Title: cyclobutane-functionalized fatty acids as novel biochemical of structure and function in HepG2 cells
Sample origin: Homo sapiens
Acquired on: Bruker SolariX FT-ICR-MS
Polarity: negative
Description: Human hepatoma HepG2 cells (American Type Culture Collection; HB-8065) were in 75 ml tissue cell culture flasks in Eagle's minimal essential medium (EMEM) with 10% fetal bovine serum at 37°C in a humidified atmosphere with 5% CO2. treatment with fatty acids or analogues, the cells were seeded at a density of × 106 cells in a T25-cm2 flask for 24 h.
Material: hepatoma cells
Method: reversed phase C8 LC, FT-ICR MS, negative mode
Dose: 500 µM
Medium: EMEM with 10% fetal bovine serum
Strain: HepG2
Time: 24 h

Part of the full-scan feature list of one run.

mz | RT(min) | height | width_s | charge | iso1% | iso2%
888.605 | 28.07 | 8.9e4 | 6 | - | - | -
963.737 | 28.09 | 1.6e5 | 13 | - | - | -
1144.765 | 28.09 | 1.4e5 | 18 | - | - | -
315.273 | 28.09 | 1.3e5 | 24 | 3 | 69 | -
936.722 | 28.09 | 1.1e5 | 10 | - | - | -
962.736 | 28.12 | 1.6e5 | 21 | - | - | -
743.525 | 28.12 | 9.4e4 | 10 | - | - | -
778.555 | 28.13 | 1.7e5 | 9 | - | - | -
866.469 | 28.16 | 9.2e4 | 4 | - | - | -
1014.769 | 28.16 | 8.8e4 | 8 | - | - | -
797.570 | 28.18 | 1.5e5 | 8 | - | - | -
831.573 | 28.18 | 9.9e4 | 7 | - | - | -
1367.042 | 28.19 | 1.4e5 | 8 | - | - | -
987.792 | 28.19 | 1.2e5 | 10 | - | - | -
826.538 | 28.19 | 1.1e5 | 9 | - | - | -
1369.054 | 28.21 | 1.5e5 | 13 | - | - | -
822.578 | 28.21 | 1.1e5 | 6 | - | - | -
324.952 | 28.22 | 1.2e5 | 15 | - | - | -
767.523 | 28.22 | 1.1e5 | 16 | - | - | -
806.572 | 28.24 | 1.1e5 | 16 | - | - | -
948.808 | 28.25 | 1.3e5 | 24 | - | - | -
473.908 | 28.25 | 1.0e5 | 12 | - | - | -
948.723 | 28.27 | 1.3e5 | 21 | - | - | -
922.778 | 28.27 | 1.2e5 | 5 | - | - | -
1025.803 | 28.27 | 1.1e5 | 21 | - | - | -
759.556 | 28.27 | 1.1e5 | 10 | - | - | -
938.738 | 28.28 | 1.1e5 | 7 | - | - | -
1470.296 | 28.31 | 1.3e5 | 5 | 1 | 111 | 75
951.782 | 28.31 | 1.2e5 | 10 | - | - | -
888.749 | 28.49 | 1.6e5 | 11 | - | - | -
443.878 | 28.52 | 1.1e5 | 13 | - | - | -
888.661 | 28.52 | 9.2e4 | 11 | - | - | -
1267.973 | 28.57 | 9.2e4 | 5 | - | - | -
742.521 | 28.58 | 1.3e5 | 7 | - | - | -
905.702 | 28.58 | 8.2e4 | 5 | - | - | -
961.776 | 28.60 | 1.6e5 | 10 | - | - | -
325.289 | 28.60 | 9.5e4 | 7 | - | - | -
1027.819 | 28.63 | 9.7e4 | 8 | - | - | -
759.555 | 28.63 | 9.6e4 | 6 | - | - | -
927.737 | 28.66 | 1.5e5 | 11 | 1 | 66 | -
1015.785 | 28.66 | 1.1e5 | 4 | - | - | -
849.695 | 28.67 | 1.8e5 | 11 | - | - | -
716.507 | 28.67 | 7.7e4 | 11 | - | - | -
671.067 | 28.69 | 1.5e5 | 31 | - | - | -
953.752 | 28.70 | 1.4e5 | 10 | - | - | -
978.811 | 28.70 | 1.1e5 | 10 | - | - | -
258.858 | 28.72 | 7.4e4 | 20 | - | - | -
904.698 | 28.73 | 1.5e5 | 14 | - | - | -
766.520 | 28.75 | 1.1e5 | 18 | - | - | -
806.570 | 28.76 | 7.7e4 | 10 | - | - | -
915.739 | 28.78 | 1.6e5 | 5 | - | - | -
1145.780 | 28.78 | 1.2e5 | 5 | - | - | -
919.734 | 28.78 | 1.1e5 | 5 | - | - | -
804.557 | 28.79 | 1.4e5 | 29 | - | - | -
988.758 | 28.79 | 1.2e5 | 8 | - | - | -
1323.017 | 28.81 | 1.7e5 | 13 | - | - | -
829.557 | 28.81 | 1.1e5 | 22 | - | - | -
742.522 | 28.82 | 1.4e5 | 13 | - | - | -
826.538 | 28.82 | 1.3e5 | 12 | - | - | -
1029.835 | 28.85 | 1.7e5 | 14 | - | - | -
744.537 | 28.85 | 1.5e5 | 26 | - | - | -
956.772 | 28.96 | 7.9e4 | 5 | - | - | -
1015.785 | 28.99 | 7.7e4 | 6 | - | - | -
1328.055 | 29.03 | 1.2e5 | 9 | - | - | -
987.755 | 29.08 | 1.0e5 | 14 | - | - | -
1302.041 | 29.09 | 1.5e5 | 22 | - | - | -
650.422 | 29.09 | 8.2e4 | 10 | - | - | -
1197.937 | 29.11 | 1.2e5 | 5 | - | - | -
768.536 | 29.15 | 7.6e4 | 9 | - | - | -
1031.850 | 29.17 | 1.5e5 | 4 | - | - | -
1057.789 | 29.18 | 1.0e5 | 8 | - | - | -
975.793 | 29.20 | 8.9e4 | 8 | - | - | -
957.782 | 29.21 | 1.6e5 | 9 | - | - | -
987.755 | 29.21 | 1.5e5 | 4 | - | - | -
671.067 | 29.21 | 1.3e5 | 37 | - | - | -
1032.854 | 29.21 | 1.2e5 | 7 | - | - | -
827.083 | 29.24 | 1.3e5 | 48 | - | - | -
1055.774 | 29.26 | 8.4e4 | 7 | - | - | -
958.785 | 29.27 | 1.1e5 | 11 | - | - | -
1013.766 | 29.30 | 1.1e5 | 11 | - | - | -
830.570 | 29.32 | 1.1e5 | 21 | - | - | -
776.544 | 29.36 | 1.2e5 | 25 | - | - | -
919.733 | 29.36 | 8.5e4 | 9 | - | - | -
716.509 | 29.39 | 8.7e4 | 12 | - | - | -
1203.974 | 29.42 | 1.1e5 | 7 | - | - | -
981.099 | 29.48 | 1.2e5 | 11 | - | - | -
856.584 | 29.48 | 1.1e5 | 22 | - | - | -
716.506 | 29.51 | 8.2e4 | 4 | - | - | -
793.516 | 29.57 | 6.7e4 | 4 | - | - | -
744.537 | 29.58 | 1.0e5 | 5 | - | - | -
1013.768 | 29.60 | 7.6e4 | 8 | - | - | -
776.507 | 29.61 | 1.2e5 | 6 | - | - | -
857.653 | 29.63 | 7.6e4 | 6 | - | - | -
1284.033 | 29.64 | 1.5e5 | 32 | - | - | -
1047.859 | 29.67 | 1.2e5 | 9 | 1 | 74 | -
766.520 | 29.72 | 1.4e5 | 32 | - | - | -
459.196 | 29.72 | 1.0e5 | 52 | - | - | -
1259.024 | 29.73 | 1.6e5 | 30 | - | - | -
776.544 | 29.76 | 9.7e4 | 9 | - | - | -
1015.783 | 29.81 | 1.0e5 | 20 | - | - | -
830.570 | 29.85 | 1.4e5 | 12 | - | - | -
948.767 | 29.87 | 1.2e5 | 6 | - | - | -
981.097 | 29.90 | 1.4e5 | 22 | - | - | -
805.559 | 29.93 | 1.3e5 | 47 | - | - | -
749.562 | 29.96 | 8.4e4 | 9 | - | - | -
854.570 | 29.99 | 9.1e4 | 10 | - | - | -
772.567 | 30.00 | 1.0e5 | 11 | - | - | -
798.582 | 30.05 | 8.5e4 | 8 | - | - | -
830.570 | 30.06 | 1.3e5 | 6 | - | - | -
827.081 | 30.08 | 1.4e5 | 51 | - | - | -
987.755 | 30.12 | 1.2e5 | 29 | - | - | -
776.543 | 30.12 | 1.1e5 | 22 | - | - | -
459.196 | 30.14 | 8.2e4 | 5 | - | - | -
805.560 | 30.15 | 9.0e4 | 7 | - | - | -
744.536 | 30.15 | 7.9e4 | 6 | - | - | -
780.571 | 30.17 | 8.3e4 | 10 | - | - | -
887.709 | 30.18 | 1.1e5 | 12 | - | - | -
767.525 | 30.20 | 7.4e4 | 6 | - | - | -
742.522 | 30.24 | 1.3e5 | 87 | - | - | -
806.572 | 30.24 | 8.7e4 | 7 | - | - | -
671.067 | 30.29 | 1.3e5 | 61 | - | - | -
827.082 | 30.39 | 1.1e5 | 4 | - | - | -
752.518 | 30.47 | 7.6e4 | 5 | - | - | -
857.651 | 30.50 | 8.8e4 | 6 | - | - | -
766.520 | 30.51 | 1.3e5 | 32 | - | - | -
827.081 | 30.56 | 1.5e5 | 13 | - | - | -
819.527 | 30.57 | 9.9e4 | 15 | - | - | -
776.543 | 30.60 | 1.1e5 | 6 | - | - | -
830.570 | 30.62 | 1.5e5 | 28 | - | - | -
990.773 | 30.63 | 7.8e4 | 7 | - | - | -
981.098 | 30.81 | 9.8e4 | 5 | - | - | -
742.521 | 30.83 | 1.3e5 | 28 | - | - | -
830.571 | 30.83 | 1.1e5 | 15 | - | - | -
773.570 | 30.84 | 1.1e5 | 28 | - | - | -
805.559 | 30.86 | 1.2e5 | 19 | - | - | -
827.082 | 30.89 | 1.1e5 | 26 | 1 | 64 | -
806.571 | 30.93 | 9.0e4 | 6 | - | - | -
671.067 | 30.96 | 1.2e5 | 31 | - | - | -
947.760 | 30.96 | 8.1e4 | 4 | - | - | -
267.530 | 30.98 | 4.8e4 | 12 | - | - | -
819.528 | 31.08 | 9.0e4 | 14 | - | - | -
798.580 | 31.08 | 8.6e4 | 5 | - | - | -
1163.704 | 31.13 | 1.1e5 | 8 | - | - | -
856.584 | 31.17 | 6.9e4 | 7 | - | - | -
742.522 | 31.18 | 8.9e4 | 7 | - | - | -
766.520 | 31.23 | 1.7e5 | 9 | - | - | -
459.196 | 31.24 | 8.0e4 | 10 | - | - | -
854.568 | 31.26 | 1.4e5 | 18 | - | - | -
844.509 | 31.26 | 8.5e4 | 8 | - | - | -
830.568 | 31.27 | 1.1e5 | 12 | - | - | -
805.559 | 31.27 | 9.4e4 | 7 | - | - | -
804.541 | 31.30 | 9.8e4 | 15 | - | - | -
857.651 | 31.41 | 7.8e4 | 5 | - | - | -
766.521 | 31.44 | 1.3e5 | 6 | - | - | -
805.559 | 31.45 | 1.0e5 | 5 | - | - | -
669.058 | 31.53 | 6.6e4 | 6 | - | - | -
819.528 | 31.54 | 1.1e5 | 6 | - | - | -
804.541 | 31.57 | 9.3e4 | 9 | - | - | -
459.196 | 31.59 | 9.8e4 | 18 | - | - | -
854.568 | 31.62 | 1.1e5 | 16 | - | - | -
718.523 | 31.63 | 1.1e5 | 10 | - | - | -
742.521 | 31.71 | 1.4e5 | 16 | - | - | -
766.520 | 31.71 | 1.1e5 | 44 | - | - | -
804.541 | 31.74 | 1.2e5 | 22 | - | - | -
776.543 | 31.74 | 1.1e5 | 27 | - | - | -
830.568 | 31.75 | 1.2e5 | 6 | - | - | -
857.650 | 31.77 | 1.0e5 | 16 | - | - | -
805.560 | 31.86 | 1.2e5 | 6 | - | - | -
459.196 | 31.89 | 8.9e4 | 12 | - | - | -
981.098 | 31.96 | 1.1e5 | 13 | - | - | -
857.653 | 31.96 | 9.9e4 | 4 | - | - | -
827.082 | 31.98 | 1.4e5 | 49 | - | - | -
718.523 | 31.99 | 1.4e5 | 27 | - | - | -
671.067 | 32.02 | 1.4e5 | 55 | - | - | -
854.568 | 32.02 | 7.8e4 | 6 | - | - | -
742.522 | 32.05 | 1.0e5 | 8 | - | - | -
806.570 | 32.08 | 1.2e5 | 10 | - | - | -
819.528 | 32.08 | 9.7e4 | 12 | - | - | -
776.543 | 32.17 | 1.1e5 | 16 | - | - | -
1163.708 | 32.19 | 9.3e4 | 7 | - | - | -
855.570 | 32.23 | 7.0e4 | 6 | - | - | -
718.522 | 32.26 | 1.5e5 | 4 | - | - | -
844.508 | 32.31 | 1.1e5 | 5 | - | - | -
857.652 | 32.31 | 8.8e4 | 13 | - | - | -
258.858 | 32.32 | 9.6e4 | 499 | - | - | -
805.559 | 32.38 | 8.7e4 | 12 | - | - | -
804.542 | 32.40 | 1.0e5 | 4 | - | - | -
459.196 | 32.41 | 1.1e5 | 29 | - | - | -
856.584 | 32.41 | 8.8e4 | 7 | - | - | -
819.528 | 32.53 | 1.3e5 | 39 | - | - | -
766.520 | 32.55 | 1.2e5 | 14 | - | - | -
742.521 | 32.56 | 1.1e5 | 32 | - | - | -
981.098 | 32.67 | 1.1e5 | 7 | - | - | -
794.517 | 32.68 | 1.0e5 | 14 | - | - | -
857.651 | 32.68 | 8.9e4 | 7 | - | - | -
776.543 | 32.73 | 1.1e5 | 34 | - | - | -
749.564 | 32.80 | 9.6e4 | 12 | - | - | -
1163.704 | 32.81 | 1.0e5 | 26 | - | - | -
857.650 | 32.87 | 9.8e4 | 14 | - | - | -
459.196 | 32.89 | 7.1e4 | 13 | - | - | -
